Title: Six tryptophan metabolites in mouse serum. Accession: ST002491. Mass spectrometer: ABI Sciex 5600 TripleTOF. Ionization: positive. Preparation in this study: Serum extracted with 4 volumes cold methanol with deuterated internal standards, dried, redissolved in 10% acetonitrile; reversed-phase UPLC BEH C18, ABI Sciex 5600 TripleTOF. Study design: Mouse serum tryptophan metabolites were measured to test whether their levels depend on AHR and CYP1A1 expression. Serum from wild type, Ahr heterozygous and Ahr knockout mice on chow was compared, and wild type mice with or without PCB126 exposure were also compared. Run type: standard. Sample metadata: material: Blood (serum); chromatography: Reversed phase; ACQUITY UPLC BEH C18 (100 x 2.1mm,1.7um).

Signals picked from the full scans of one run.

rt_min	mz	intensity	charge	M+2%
2.46	310.8503	4.6e1	-	-
2.46	263.8661	4.0e1	-	-
2.51	356.2756	5.1e1	-	-
2.51	229.1396	4.7e1	-	-
2.51	355.0691	3.7e1	-	-
2.51	142.9916	2.5e1	-	-
2.51	308.8752	2.5e1	-	-
2.55	343.8413	6.2e1	-	-
2.55	385.3137	5.4e1	-	-
2.55	392.8207	5.1e1	-	-
2.55	274.0922	4.7e1	-	-
2.55	125.9624	3.8e1	-	-
2.59	331.8132	6.7e1	-	-
2.59	226.9541	4.2e1	-	-
2.59	140.9899	3.8e1	-	-
2.64	129.9332	3.3e1	-	-
2.64	246.8611	3.0e1	-	-
2.64	150.9293	2.8e1	-	-
2.68	136.0746	4.2e2	-	-
2.68	303.8840	1.1e2	-	-
2.68	241.8855	8.0e1	-	-
2.68	296.8619	7.6e1	-	-
2.68	153.0571	7.0e1	-	-
2.68	241.2518	6.0e1	-	-
2.68	204.0978	4.8e1	-	-
2.68	91.0538	3.9e1	-	-
2.68	221.1531	3.7e1	-	-
2.72	194.1173	2.6e2	-	-
2.72	163.0760	2.2e2	-	-
2.72	159.1105	1.2e2	-	-
2.72	123.9649	1.1e2	-	-
2.72	332.2801	1.1e2	-	-
2.72	187.9247	1.1e2	-	-
2.72	193.9190	1.0e2	-	-
2.72	158.0814	8.3e1	-	-
2.72	375.8516	5.7e1	-	-
2.72	140.9603	5.2e1	-	-
2.72	384.2511	5.0e1	-	-
2.72	372.1018	5.0e1	-	-
2.76	436.3414	1.1e2	-	-
